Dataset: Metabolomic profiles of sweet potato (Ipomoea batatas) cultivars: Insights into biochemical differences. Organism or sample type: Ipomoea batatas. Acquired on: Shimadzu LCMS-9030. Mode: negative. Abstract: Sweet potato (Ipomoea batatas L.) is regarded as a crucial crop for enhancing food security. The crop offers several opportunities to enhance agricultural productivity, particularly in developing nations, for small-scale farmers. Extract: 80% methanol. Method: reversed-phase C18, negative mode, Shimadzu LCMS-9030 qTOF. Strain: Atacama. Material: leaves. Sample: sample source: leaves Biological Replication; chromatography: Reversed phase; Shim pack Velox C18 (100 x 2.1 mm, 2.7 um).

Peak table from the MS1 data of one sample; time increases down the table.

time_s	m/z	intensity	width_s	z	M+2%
30	160.8417	1.8e3	1	-	-
30	219.8455	1.4e3	1	-	-
30	162.8386	1.7e3	1	-	-
30	226.9660	2.6e3	1	-	-
30	275.9065	2.0e3	2	-	-
30	304.9090	1.5e3	2	-	-
30	408.9341	1.2e3	1	-	-
30	457.8747	1.2e3	3	-	-
30	215.8690	1.1e3	1	-	-
30	276.9105	1.0e3	1	-	-
30	454.9270	2.6e3	3	1	52
30	389.8871	2.3e3	2	-	-
30	322.9417	2.1e3	2	-	-
30	288.9367	1.0e3	4	-	-
30	391.8881	1.0e3	2	-	-
30	458.9052	1.0e3	1	-	-
31	376.9111	2.6e3	2	-	-
31	380.9271	2.5e3	3	-	-
31	378.9090	2.4e3	2	1	-
31	418.8907	2.4e3	2	-	-
31	495.9093	1.6e3	3	-	-
31	392.9150	1.5e3	1	-	-
31	458.8714	1.2e3	2	-	-
31	419.8908	1.2e3	2	-	-
31	390.8892	1.1e3	2	-	-
31	289.9457	1.0e3	1	-	-
31	264.9276	3.7e3	2	1	22
31	494.9072	2.4e3	3	-	-
31	263.9313	2.0e3	2	-	-
31	462.8961	1.3e3	2	-	-
31	503.8687	1.2e3	2	-	-
31	574.8660	1.0e3	2	-	-
31	402.9175	1.8e3	3	-	-
31	377.9120	1.2e3	2	-	-
31	490.8923	1.0e3	2	-	-
31	788.8706	2.6e3	1	1	-
31	516.9014	2.5e3	2	1	27
31	655.8869	2.1e3	1	-	-
31	644.8975	2.0e3	1	-	-
31	731.8815	1.9e3	1	-	-
31	616.9002	1.7e3	1	1	-
31	786.8711	1.5e3	1	-	-
31	464.8945	1.5e3	2	-	-
31	417.8930	1.5e3	2	-	-
31	745.8726	1.2e3	1	-	-
31	729.8775	1.0e3	2	-	-
31	362.9418	1.0e3	2	-	-
31	359.9460	3.7e3	2	-	-
31	587.9071	3.6e3	2	-	-
31	513.9061	3.4e3	2	-	-
31	628.8864	3.2e3	2	1	51
31	760.8768	2.6e3	1	1	42
31	656.8846	2.5e3	2	1	46
31	515.9047	2.4e3	1	-	-
31	560.9100	2.4e3	1	1	49
31	559.9111	2.3e3	1	-	-
31	730.8785	2.2e3	1	-	-
31	874.8537	2.2e3	1	1	60
31	759.8763	2.1e3	1	-	-
31	902.8498	2.0e3	1	1	76
31	901.8502	2.0e3	1	-	-
31	702.8859	1.9e3	2	1	59
31	816.8671	1.8e3	1	-	-
31	988.8350	1.8e3	1	1	-
31	931.8468	1.7e3	1	1	-
31	732.8799	1.7e3	1	1	-
31	846.8605	1.6e3	1	1	-
31	700.8863	1.6e3	1	-	-
31	646.8964	1.6e3	1	1	42
31	645.8977	1.5e3	1	-	-
31	987.8329	1.5e3	1	-	-
31	701.8874	1.3e3	1	-	-
31	828.8482	1.1e3	2	-	-
31	615.9024	1.0e3	1	-	-
31	874.3540	9.7e2	1	-	-
32	654.8855	2.1e3	2	-	-
32	873.8519	2.1e3	1	-	-
32	361.9437	1.7e3	2	-	-
32	787.8684	1.6e3	1	-	-
32	742.8703	1.5e3	2	1	67
32	959.8316	1.4e3	1	-	-
32	614.8990	1.4e3	2	-	-
32	740.8736	1.3e3	2	-	-
32	856.8532	1.1e3	1	1	96
32	943.8329	1.0e3	1	-	-
32	671.8659	2.1e3	1	-	-
32	712.8488	1.7e3	1	-	-
32	496.9066	1.6e3	3	1	-
32	842.8118	1.4e3	1	-	-
32	728.8318	1.3e3	2	-	-
32	646.8686	1.0e3	1	-	-
32	276.9559	4.1e3	3	-	-
32	470.9017	3.8e3	1	1	-
32	444.9052	3.5e3	1	1	23
32	756.8287	2.4e3	1	-	-
32	640.8481	2.3e3	1	-	-
32	625.8675	2.0e3	1	-	-
32	668.8442	1.9e3	1	1	-
32	710.8395	1.9e3	1	-	-
33	538.8892	3.7e3	1	1	-
33	642.8479	3.4e3	1	-	-
33	443.9071	3.2e3	1	-	-
33	340.9465	3.1e3	1	-	-
33	396.9010	2.8e3	1	-	-
33	512.8879	2.7e3	1	-	-
33	511.8867	2.0e3	1	-	-
33	130.9833	1.7e3	3	-	-
33	303.9121	1.7e3	2	-	-
33	358.9188	1.6e3	2	-	-
33	408.9350	1.5e3	1	-	-
33	341.9476	1.3e3	1	-	-
33	398.8988	1.2e3	2	-	-
33	652.8708	1.1e3	1	-	-
33	638.8246	2.5e3	1	1	77
33	622.8501	2.3e3	1	1	-
33	706.8108	2.0e3	1	-	-
33	278.9162	1.9e3	1	-	-
33	528.8665	1.8e3	1	-	-
33	612.8274	1.6e3	1	-	-
33	476.8584	1.5e3	1	-	-
33	660.8183	1.4e3	1	-	-
33	560.8180	1.2e3	1	-	-
33	544.8427	1.1e3	1	-	-
33	752.8057	1.1e3	1	1	-
33	342.9455	1.0e3	2	-	-
33	356.9203	3.7e3	2	-	-
33	592.8317	3.3e3	1	1	82
33	608.8054	2.2e3	1	1	99
33	357.9222	1.8e3	1	-	-
33	492.8955	1.7e3	1	-	-
33	562.8149	1.7e3	1	-	-
33	444.8795	1.6e3	1	-	-
33	722.7858	1.6e3	1	1	-
33	792.7782	1.6e3	1	-	-
33	546.8404	1.5e3	1	-	-
33	446.8394	1.5e3	1	-	-
33	576.8575	1.4e3	1	-	-
33	644.7827	1.1e3	1	-	-
33	362.8778	1.1e3	1	-	-
33	628.8045	1.0e3	1	-	-
33	524.8435	4.0e3	1	1	85
33	382.1357	2.7e3	2	1	-
33	378.9148	2.5e3	1	-	-
33	678.7976	1.9e3	1	-	-
33	430.8593	1.8e3	1	-	-
33	676.7940	1.7e3	1	1	-
33	478.8531	1.7e3	2	-	-
33	294.9533	1.5e3	1	-	-
33	692.7659	1.4e3	1	-	-
33	332.8580	1.3e3	1	-	-
33	600.7806	1.3e3	2	-	-
33	630.8004	1.3e3	1	-	-
33	598.7836	1.3e3	1	-	-
33	514.8243	1.3e3	1	-	-
33	361.0113	1.2e3	1	-	-
33	248.8971	1.2e3	2	-	-
33	516.8174	1.1e3	1	-	-
33	432.8550	1.5e3	1	-	-
33	148.9490	1.3e3	1	-	-
33	684.7394	1.2e3	1	-	-
33	760.7533	1.1e3	1	-	-
33	666.7690	1.0e3	1	-	-
33	416.8211	1.0e3	1	-	-
33	448.8349	1.0e3	2	-	-
34	112.9852	2.6e3	2	-	-
34	384.8600	1.9e3	1	-	-
34	494.8250	1.4e3	1	-	-
34	682.7438	1.2e3	1	-	-
34	336.1304	1.1e3	2	-	-
34	280.9090	1.8e3	2	-	-
34	401.0167	1.7e3	2	-	-
34	316.8739	1.4e3	1	-	-
34	364.8708	1.3e3	2	-	-
34	402.8332	1.1e3	1	-	-
34	545.1139	2.3e3	2	-	-
34	296.8821	1.4e3	2	-	-
34	286.8559	1.1e3	1	-	-
34	415.1461	3.5e3	3	1	-
35	555.0377	1.1e3	1	-	-
35	104.0348	1.1e3	3	-	-
35	118.9303	1.1e3	2	-	-
35	145.0614	1.0e3	3	-	-
35	220.0828	1.6e3	3	-	-
35	455.1014	1.5e3	2	-	-
35	145.9492	1.0e3	2	-	-
35	259.0429	3.8e3	1	-	-
35	275.0175	3.8e3	2	-	-
35	461.0474	3.5e3	2	1	46
35	131.0455	1.6e3	3	-	-
35	143.0346	1.4e3	6	-	-
35	284.0987	1.4e3	2	-	-
35	545.0094	1.0e3	2	-	-
35	113.0240	2.4e3	5	-	-
35	146.0455	2.3e3	6	-	-
35	119.0346	1.9e3	6	-	-
35	298.1141	1.6e3	2	-	-
35	488.0662	1.0e3	1	-	-
35	311.1099	1.0e3	2	-	-
36	460.1674	2.2e3	1	-	-
36	446.1528	2.0e3	2	-	-
36	473.1626	1.9e3	2	-	-
36	253.0927	1.5e3	10	-	-
36	118.0504	1.3e3	1	-	-
36	487.1793	1.0e3	1	-	-
36	365.0495	1.0e3	1	-	-
36	437.0712	2.3e3	3	1	-
36	367.1052	1.6e3	1	-	-
36	289.0697	1.5e3	4	-	-
36	249.0144	1.2e3	2	-	-
36	453.0163	1.2e3	5	-	-
36	401.1305	4.0e3	2	1	-
36	264.9890	2.2e3	3	1	42
36	447.1362	2.2e3	1	-	-
36	477.1452	1.5e3	2	-	-
36	105.0191	1.2e3	1	-	-
36	149.0453	2.2e3	7	-	-
36	486.2200	1.9e3	2	-	-
36	395.0604	1.9e3	3	-	-
36	135.0293	1.3e3	4	-	-
36	431.1414	1.2e3	2	-	-
37	291.0490	2.8e3	6	-	-
37	415.0417	1.7e3	3	-	-
37	607.1059	1.6e3	4	1	50
37	488.1628	1.6e3	2	-	-
37	445.1564	1.1e3	3	-	-
37	347.0593	2.1e3	3	-	-
37	451.0188	1.7e3	6	-	-
37	452.1262	1.3e3	4	-	-
37	385.1255	3.2e3	4	-	-
37	489.1828	1.6e3	3	-	-
37	695.2271	1.5e3	3	-	-
37	507.1574	3.1e3	3	-	-
37	191.3818	1.6e3	3	-	-
37	539.1397	1.4e3	6	-	-
37	191.5538	1.1e3	2	-	-
38	475.1313	3.3e3	3	1	-
38	209.0657	9.8e2	2	-	-
38	435.1265	2.8e3	4	1	-
38	353.1090	1.4e3	4	-	-
38	195.0506	2.8e3	5	-	-
38	303.0485	2.5e3	6	-	-
38	186.0255	1.1e3	6	-	-
38	601.1756	1.4e3	5	-	-
38	131.0346	1.1e3	8	-	-
38	422.0431	1.1e3	15	-	-
39	254.0517	4.0e3	5	-	-
39	379.1069	3.0e3	3	-	-
39	267.0722	2.0e3	5	-	-
39	173.0451	1.8e3	5	-	-
39	645.0266	1.1e3	6	-	-
39	390.1097	1.9e3	3	-	-
39	223.0459	1.5e3	6	-	-
39	237.0616	1.3e3	7	-	-
39	245.0431	1.8e3	7	-	-
39	259.0227	1.2e3	7	-	-
39	103.0032	1.0e3	6	-	-
40	219.0145	2.1e3	9	-	-
40	377.0492	1.2e3	6	-	-
40	191.9136	1.0e3	10	-	-
40	289.0308	2.2e3	7	-	-
40	112.0116	2.1e3	8	-	-
40	177.0401	1.3e3	10	-	-
40	191.3653	1.2e3	2	-	-
40	191.4409	1.1e3	5	-	-
40	191.8794	1.1e3	10	-	-
40	241.0122	9.8e2	6	-	-
40	415.0056	1.6e3	9	-	-
40	254.0154	1.1e3	6	-	-
40	329.9276	1.1e3	7	-	-
40	191.8953	1.0e3	10	-	-
40	239.0772	3.4e3	10	-	-
40	226.9964	1.5e3	7	-	-
40	399.0309	1.2e3	12	-	-
40	191.4691	1.2e3	5	-	-
40	142.9985	1.2e3	9	-	-
40	454.9785	1.2e3	2	-	-
41	191.3114	1.7e3	8	-	-
41	571.0931	2.7e3	14	1	-
41	281.0513	2.0e3	14	-	-
41	547.0385	1.8e3	9	-	-
41	436.9812	1.6e3	4	-	-
41	275.0212	1.2e3	5	-	-
41	691.0456	1.1e3	5	-	-
41	362.9975	3.6e3	10	-	-
41	145.0139	1.9e3	10	-	-
41	326.9815	1.4e3	9	-	-
41	437.0353	1.3e3	12	-	-
41	191.3973	1.4e3	7	-	-
41	707.0195	1.2e3	8	-	-
41	452.9638	1.1e3	5	-	-
42	364.9001	1.7e3	10	-	-
42	666.9689	1.0e3	8	-	-
42	616.8645	1.0e3	5	-	-
42	130.9983	1.0e3	8	-	-
42	644.9888	9.8e2	7	-	-
42	134.0469	1.6e3	9	-	-
42	554.9697	1.1e3	4	-	-
42	692.8571	1.0e3	5	-	-
42	682.9496	9.9e2	5	-	-
42	596.8823	9.9e2	4	-	-
42	570.9388	1.4e3	5	-	-
42	726.8989	1.2e3	7	-	-
42	810.8926	1.0e3	2	-	-
42	594.8845	2.2e3	6	-	-
42	748.8807	1.1e3	5	-	-
43	460.9585	2.0e3	8	-	-
43	101.0240	1.8e3	17	-	-
43	407.0247	1.5e3	1	-	-
43	348.9250	1.4e3	13	-	-
43	770.9353	1.2e3	5	-	-
43	676.8806	1.1e3	5	-	-
43	482.9368	1.0e3	2	-	-
43	496.9150	2.2e3	9	-	-
43	578.9079	2.9e3	7	-	-
43	786.9155	1.4e3	6	-	-
43	918.9275	1.1e3	4	-	-
43	846.8460	1.1e3	6	-	-
43	464.9636	1.1e3	9	-	-
43	688.9427	3.5e3	6	1	37
43	808.8907	1.6e3	6	-	-
43	674.9634	1.2e3	5	-	-
43	580.9056	1.2e3	6	-	-
43	902.9485	1.1e3	4	-	-
43	462.8719	1.1e3	9	-	-
44	326.9440	3.9e3	10	-	-
44	540.9512	3.8e3	7	-	-
44	650.9869	3.2e3	6	1	31
44	824.8705	1.5e3	5	-	-
44	454.9775	1.4e3	8	-	-
44	629.0108	1.3e3	9	-	-
44	524.9725	1.0e3	5	-	-
44	480.9398	2.4e3	9	-	-
44	710.9213	1.9e3	6	-	-
44	318.9709	1.5e3	12	-	-
44	673.9654	1.2e3	5	-	-
44	446.8938	1.2e3	9	-	-
44	470.9591	1.1e3	8	-	-
44	656.9880	1.3e3	8	-	-
44	400.9537	1.2e3	13	-	-
44	684.9614	1.2e3	7	-	-
44	611.1458	1.0e3	16	-	-
44	830.8706	9.8e2	4	-	-
44	433.0033	3.3e3	8	-	-
44	435.9590	3.0e3	8	-	-
44	502.9872	1.6e3	7	-	-
44	562.9334	1.2e3	6	-	-
44	647.0079	1.2e3	3	-	-
44	541.9489	9.8e2	4	-	-
44	672.9645	3.5e3	6	-	-
44	417.0252	2.5e3	8	-	-
44	792.9137	1.1e3	6	-	-
44	694.9460	1.0e3	7	-	-
45	635.0086	2.6e3	4	1	-
45	310.9693	2.4e3	11	-	-
45	473.9154	2.4e3	7	1	-
45	427.0052	2.0e3	6	-	-
45	436.9648	1.2e3	6	-	-
45	542.9493	1.1e3	6	-	-
45	288.9877	1.8e3	7	-	-
45	435.0169	1.3e3	3	-	-
46	371.8829	1.5e3	15	-	-
47	221.0302	1.4e3	6	-	-
47	347.0220	2.0e3	15	-	-
47	303.0472	1.5e3	3	-	-
47	407.0152	1.1e3	2	-	-
47	601.1302	1.1e3	8	-	-
47	117.0191	1.7e3	5	-	-
47	318.0582	1.3e3	16	-	-
48	513.1152	2.1e3	16	1	-
48	302.9930	1.7e3	4	-	-
48	563.1458	1.1e3	6	-	-
48	452.9770	1.0e3	2	-	-
48	427.0065	1.2e3	4	-	-
48	384.9740	1.0e3	6	-	-
49	459.1364	1.3e3	7	-	-
49	441.0762	1.3e3	14	-	-
49	586.0490	1.5e3	9	-	-
49	415.1465	1.4e3	13	-	-
49	405.0644	3.1e3	20	-	-
49	175.0241	1.0e3	10	-	-
49	147.0297	3.6e3	8	-	-
49	299.0985	3.0e3	18	-	-
49	484.0165	1.6e3	13	-	-
49	389.1198	1.1e3	12	-	-
50	645.1899	1.4e3	7	-	-
50	312.0953	1.2e3	8	-	-
50	406.0268	9.8e2	3	-	-
50	342.1127	1.4e3	13	-	-
50	462.1552	1.3e3	10	-	-
50	505.1419	1.3e3	10	-	-
50	555.1170	1.3e3	15	-	-
50	337.0447	1.2e3	6	-	-
51	407.0382	1.1e3	6	-	-
52	319.0073	1.5e3	10	-	-
52	467.0507	1.3e3	9	-	-
52	391.0687	1.4e3	16	-	-
52	302.9969	1.1e3	6	-	-
52	133.0505	1.1e3	7	-	-
53	471.0767	1.7e3	10	-	-
53	277.0928	1.4e3	7	-	-
